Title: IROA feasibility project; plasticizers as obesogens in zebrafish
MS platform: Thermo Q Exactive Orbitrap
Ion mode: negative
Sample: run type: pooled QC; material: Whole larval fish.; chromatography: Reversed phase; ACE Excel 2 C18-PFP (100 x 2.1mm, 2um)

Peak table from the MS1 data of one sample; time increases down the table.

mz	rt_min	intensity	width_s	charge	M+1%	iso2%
301.119	11.39	7.1e4	2	1	19	-
409.184	11.40	2.5e5	3	1	24	5
355.212	11.40	6.6e4	3	1	19	-
400.097	11.41	2.4e5	3	1	24	-
221.082	11.42	4.6e5	2	1	16	-
619.221	11.42	1.1e5	3	-	-	-
300.101	11.42	2.9e5	3	1	22	34
345.190	11.42	1.2e5	2	-	-	-
118.066	11.42	7.2e4	2	-	-	-
327.179	11.42	1.5e5	3	-	-	-
832.333	11.42	9.4e4	2	1	51	-
91.054	11.43	4.8e5	3	1	10	-
838.356	11.43	4.3e5	2	1	61	11
362.101	11.43	2.0e5	3	-	-	-
189.776	11.43	1.9e5	3	-	-	-
333.114	11.43	4.9e5	3	-	-	-
322.082	11.43	4.2e5	3	-	-	-
324.078	11.43	1.1e5	3	-	-	-
394.082	11.43	2.4e5	3	-	-	-
349.102	11.43	1.5e5	4	-	-	-
98.995	11.43	8.4e4	1	-	-	-
238.891	11.43	6.9e4	2	-	-	-
190.323	11.44	2.0e5	2	-	-	-
263.672	11.44	7.1e4	2	-	-	-
613.207	11.44	6.9e4	2	-	-	-
877.367	11.44	1.4e5	1	1	45	-
916.370	11.45	8.9e4	1	1	46	-
315.180	11.45	1.7e5	2	1	8	-
459.258	11.45	1.6e5	2	1	32	-
349.140	11.46	6.9e4	2	-	-	-
100.003	11.46	6.6e4	3	-	-	-
186.056	11.46	3.3e5	2	-	-	-
142.066	11.46	3.3e5	2	1	11	-
339.111	11.46	1.7e5	2	1	24	53
401.111	11.46	9.5e4	3	-	-	-
955.384	11.46	7.2e4	2	1	63	-
361.094	11.46	2.5e5	3	-	-	-
213.114	11.46	6.7e4	3	-	-	-
433.093	11.47	1.4e5	2	1	23	-
201.150	11.47	9.0e4	2	-	-	-
211.134	11.47	8.4e4	3	-	-	-
437.293	11.47	8.2e4	2	-	-	-
363.090	11.47	8.7e4	3	-	-	-
388.112	11.47	7.7e4	2	1	15	-
439.110	11.47	2.2e5	2	1	18	-
341.195	11.48	9.7e4	2	1	24	-
183.139	11.48	8.2e4	2	1	13	-
313.202	11.48	9.8e4	2	-	-	-
213.015	11.49	1.8e5	15	-	-	-
248.981	11.50	1.2e5	3	-	-	-
164.927	11.51	9.2e4	54	-	-	-
248.902	11.52	1.9e5	3	1	8	11
265.143	11.52	9.5e4	2	1	16	-
385.238	11.52	9.1e4	2	1	24	-
255.160	11.53	9.9e4	4	1	14	-
89.024	11.53	9.4e4	5	-	-	-
477.170	11.54	1.4e5	3	1	25	3
471.152	11.54	7.4e4	2	1	22	4
437.293	11.56	1.0e5	3	1	28	5
213.114	11.58	2.6e5	2	1	13	-
171.082	11.58	1.1e5	2	1	14	-
301.201	11.58	6.6e4	3	1	20	-
156.058	11.58	6.5e4	2	1	14	-
373.223	11.60	8.2e4	4	1	21	-
242.943	11.60	1.4e5	36	-	-	-
179.071	11.61	9.6e4	2	-	-	-
299.186	11.62	1.2e5	3	1	21	-
248.091	11.62	7.9e4	2	1	13	-
484.268	11.65	7.7e4	2	1	26	-
253.144	11.66	1.6e5	3	1	16	-
112.989	11.67	6.6e4	17	-	-	-
397.221	11.67	1.1e5	4	1	20	4
301.105	11.68	6.9e4	2	1	15	-
481.280	11.68	3.9e5	2	1	29	6
89.024	11.69	8.7e4	6	1	3	-
329.196	11.70	4.2e5	3	1	18	3
373.223	11.71	1.2e5	3	1	24	-
387.203	11.72	7.2e4	3	1	20	-
399.203	11.72	1.1e5	3	1	21	-
112.998	11.72	7.1e4	20	-	-	-
89.024	11.74	8.8e4	4	-	-	-
223.061	11.74	1.3e5	3	1	23	-
507.224	11.75	2.7e5	2	1	28	6
83.024	11.75	7.0e4	75	-	-	-
369.190	11.75	3.5e5	3	1	21	3
213.114	11.75	7.5e4	3	1	12	-
337.179	11.76	8.5e4	2	1	18	31
201.150	11.77	1.7e5	2	1	12	-
491.189	11.77	9.6e4	3	1	25	-
425.182	11.78	4.0e5	3	1	24	5
215.165	11.78	1.6e5	2	1	12	-
311.186	11.78	1.1e5	3	1	22	-
193.087	11.78	9.8e4	3	1	14	-
399.203	11.79	1.7e5	2	1	25	-
89.024	11.79	8.7e4	5	-	-	-
445.244	11.80	1.2e5	5	1	26	5
253.144	11.81	1.3e5	3	1	16	-
583.256	11.82	2.5e5	3	1	39	9
376.226	11.84	1.6e5	2	1	18	-
257.176	11.85	9.6e4	2	1	17	-
267.161	11.85	7.7e4	3	1	18	-
287.222	11.86	1.7e5	2	1	17	-
301.201	11.86	2.3e5	3	1	19	3
207.139	11.87	8.6e4	3	1	14	-
347.161	11.87	2.3e5	3	1	21	3
341.196	11.87	5.5e5	3	1	21	3
273.087	11.87	1.2e5	3	1	17	-
311.222	11.87	8.7e4	2	1	23	-
92.025	11.89	8.0e4	23	-	-	-
112.998	11.92	6.6e4	3	-	-	-
165.092	11.92	6.4e4	2	1	12	-
89.024	11.93	8.1e4	12	-	-	-
92.025	11.93	7.0e4	1	-	-	-
401.218	11.94	2.1e5	2	1	23	6
437.292	11.95	1.3e5	3	1	31	6
235.134	11.95	9.4e4	2	1	16	-
373.223	11.95	8.4e4	2	1	21	-
387.239	11.96	7.7e4	5	1	24	-
368.975	11.96	6.7e4	3	1	8	-
391.285	11.97	1.4e5	2	1	25	4
413.217	11.97	1.1e5	7	1	25	6
309.074	11.97	4.0e5	2	1	16	2
92.025	11.98	7.6e4	3	-	-	-
92.025	12.01	7.1e4	10	-	-	-
309.170	12.01	2.3e5	3	1	19	-
434.221	12.01	2.0e5	2	1	29	3
257.176	12.02	2.1e5	2	1	17	-
213.149	12.04	1.9e5	2	1	12	-
85.004	12.06	1.1e5	34	-	-	-
366.900	12.06	9.4e4	2	1	15	94
343.213	12.06	2.7e5	3	1	20	3
505.204	12.07	1.3e5	3	1	24	7
160.842	12.10	6.5e4	7	-	-	-
236.141	12.11	7.0e4	3	1	17	-
365.061	12.11	1.1e5	3	1	17	3
341.195	12.11	1.1e5	3	1	22	-
158.037	12.11	7.9e4	2	1	11	-
169.065	12.11	7.6e4	2	-	-	-
361.163	12.12	2.7e5	3	1	21	3
236.105	12.12	1.1e5	3	1	17	-
221.154	12.12	9.1e4	3	1	15	-
343.213	12.16	1.7e5	3	1	20	-
335.112	12.16	1.2e5	2	1	16	-
383.170	12.17	7.0e4	2	1	20	-
269.175	12.18	1.3e5	2	1	18	-
227.129	12.19	2.5e5	3	1	13	-
207.139	12.20	2.4e5	3	1	15	-
398.935	12.20	1.6e5	3	1	8	5
619.287	12.22	6.8e4	2	1	36	12
412.966	12.22	5.0e5	3	1	8	1
368.975	12.22	3.6e5	3	1	7	-
383.205	12.24	9.1e4	3	1	20	-
243.196	12.24	8.3e4	3	1	17	-
397.221	12.25	1.3e5	2	1	23	-
89.024	12.27	7.3e4	2	-	-	-
313.239	12.27	8.2e4	3	1	18	-
437.292	12.30	3.5e5	2	1	28	6
441.248	12.32	1.6e5	2	1	25	6
411.201	12.32	7.3e4	2	1	22	-
595.290	12.33	2.7e5	2	1	28	8
415.232	12.33	1.1e5	3	1	26	6
92.025	12.34	7.0e4	13	-	-	-
435.296	12.35	1.2e5	2	1	25	-
619.287	12.36	5.4e5	2	1	32	7
89.024	12.37	7.7e4	24	-	-	-
85.004	12.37	1.0e5	12	-	-	-
519.216	12.38	9.3e4	3	1	24	3
179.071	12.38	1.5e5	3	1	13	-
309.170	12.38	1.2e5	5	1	22	-
391.286	12.41	5.3e5	2	1	28	4
437.292	12.41	2.3e5	3	1	29	5
459.273	12.41	8.2e4	2	1	27	3
512.301	12.43	2.0e5	3	1	28	5
378.242	12.43	2.9e5	2	1	23	3
313.239	12.45	6.7e4	3	1	21	-
473.275	12.45	1.1e5	2	1	27	2
227.129	12.46	2.8e5	3	1	14	-
146.966	12.49	9.1e4	24	-	-	-
498.261	12.50	9.5e4	2	1	28	5
271.191	12.50	8.3e4	3	1	18	-
309.170	12.51	2.3e5	3	1	18	-
439.233	12.53	1.4e5	2	1	29	-
429.248	12.53	8.7e4	2	1	25	-
297.152	12.53	2.1e5	9	1	16	-
190.928	12.53	2.0e5	74	-	-	-
92.025	12.53	7.5e4	5	-	-	-
225.150	12.54	8.5e4	3	1	15	-
437.241	12.54	8.4e4	3	1	22	-
374.244	12.55	5.2e5	3	1	22	3
785.476	12.55	7.9e4	3	1	47	44
441.249	12.55	1.0e5	3	1	26	6
112.998	12.55	6.8e4	9	-	-	-
191.108	12.58	3.4e5	3	1	14	-
586.314	12.59	1.2e5	3	1	33	8
180.973	12.59	1.9e5	73	-	-	-
580.288	12.59	1.6e5	3	1	27	7
474.262	12.59	9.4e4	2	1	26	2
502.272	12.59	7.3e4	3	1	23	30
307.115	12.61	1.0e5	3	1	17	-
498.261	12.62	1.4e5	2	1	28	5
